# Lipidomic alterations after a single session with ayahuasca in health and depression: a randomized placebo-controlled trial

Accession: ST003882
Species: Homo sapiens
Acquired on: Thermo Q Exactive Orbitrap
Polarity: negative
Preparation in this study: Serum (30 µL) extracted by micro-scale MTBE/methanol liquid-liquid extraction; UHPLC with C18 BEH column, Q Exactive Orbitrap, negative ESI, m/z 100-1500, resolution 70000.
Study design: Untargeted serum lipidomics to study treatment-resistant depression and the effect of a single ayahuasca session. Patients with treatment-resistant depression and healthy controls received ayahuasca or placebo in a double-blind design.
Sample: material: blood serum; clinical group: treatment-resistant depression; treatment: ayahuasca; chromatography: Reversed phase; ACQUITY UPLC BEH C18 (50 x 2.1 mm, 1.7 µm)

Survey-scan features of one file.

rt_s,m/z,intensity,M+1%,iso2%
89,460.201,1.5e5,-,-
89,1077.522,1.4e5,96,-
89,236.953,1.1e5,-,-
89,433.182,1.1e5,-,-
89,756.163,9.0e4,-,-
90,549.295,4.1e5,25,32
90,559.324,1.6e5,-,-
90,576.314,1.4e5,-,-
90,435.861,1.2e5,-,-
91,413.197,2.2e5,-,-
91,395.190,1.2e5,-,-
91,470.280,9.7e4,-,-
92,817.202,1.5e5,34,-
92,211.134,1.5e5,-,-
93,469.140,3.4e5,27,37
93,431.184,1.3e5,-,-
93,499.171,1.3e5,-,-
93,467.313,1.4e5,-,-
94,546.259,1.3e5,-,-
95,293.125,5.7e5,-,-
95,125.900,1.1e5,-,-
95,235.100,9.1e4,-,-
96,146.972,1.2e5,-,-
96,385.970,1.0e5,-,-
97,141.012,3.4e5,-,-
98,188.898,1.6e5,-,-
99,209.969,4.2e5,-,-
99,512.838,1.2e5,-,-
99,575.286,9.1e4,-,-
99,174.962,2.0e5,-,-
99,275.202,2.0e5,-,-
99,467.374,1.9e5,29,-
99,220.996,1.3e5,-,-
99,537.416,1.1e5,-,-
101,457.236,2.2e5,22,-
101,371.868,1.3e5,-,-
102,146.960,1.2e5,-,-
102,220.119,1.0e5,-,-
102,334.897,1.7e5,-,-
102,374.291,1.1e5,-,-
103,312.899,2.0e5,23,-
103,207.046,9.0e4,-,-
104,250.145,5.7e5,17,-
104,293.891,2.6e5,-,-
104,140.973,1.7e5,-,-
104,753.189,1.4e5,40,-
104,146.973,1.2e5,-,-
105,434.861,3.7e5,-,-
105,859.529,1.5e5,50,-
105,140.913,9.9e4,-,-
105,355.978,3.9e5,-,-
105,433.955,1.1e5,-,-
105,125.900,9.7e4,-,-
106,294.888,1.7e5,-,-
106,572.805,1.1e5,43,-
107,292.946,4.7e5,-,-
107,373.898,1.5e5,-,-
107,316.925,1.4e5,-,-
107,190.895,1.3e5,-,-
107,365.889,9.1e4,-,-
107,445.333,1.7e5,-,-
107,393.905,1.4e5,-,-
107,494.828,8.9e4,-,-
108,392.906,2.8e5,-,-
108,433.236,2.5e5,37,-
108,561.307,2.2e5,43,-
108,817.202,1.5e5,-,-
108,332.884,1.3e5,-,-
108,442.867,8.9e4,-,-
109,391.908,4.5e5,-,-
109,311.902,3.3e5,-,-
109,315.927,3.0e5,-,-
109,251.202,2.5e5,-,-
109,348.876,1.2e5,-,-
109,469.885,1.1e5,-,-
109,372.866,1.0e5,-,-
109,256.919,9.8e4,-,-
110,436.858,9.0e4,-,-
111,121.944,3.5e5,-,-
111,197.963,2.5e5,-,-
111,397.931,1.1e5,-,-
112,336.910,4.2e5,-,-
112,556.857,1.6e5,-,-
112,142.012,9.2e4,-,-
113,141.007,3.4e5,-,-
113,578.892,1.2e5,-,-
113,500.916,5.4e5,-,-
113,355.140,3.6e5,-,-
113,245.997,1.9e5,-,-
113,359.171,1.9e5,-,-
113,382.012,1.9e5,-,-
113,297.008,1.8e5,-,-
113,359.947,1.6e5,-,-
113,337.236,1.5e5,-,-
113,256.965,1.4e5,-,-
113,528.958,1.4e5,-,-
113,313.166,1.3e5,-,-
114,656.997,5.7e5,-,-
114,574.994,5.1e5,-,-
114,225.995,4.7e5,-,-
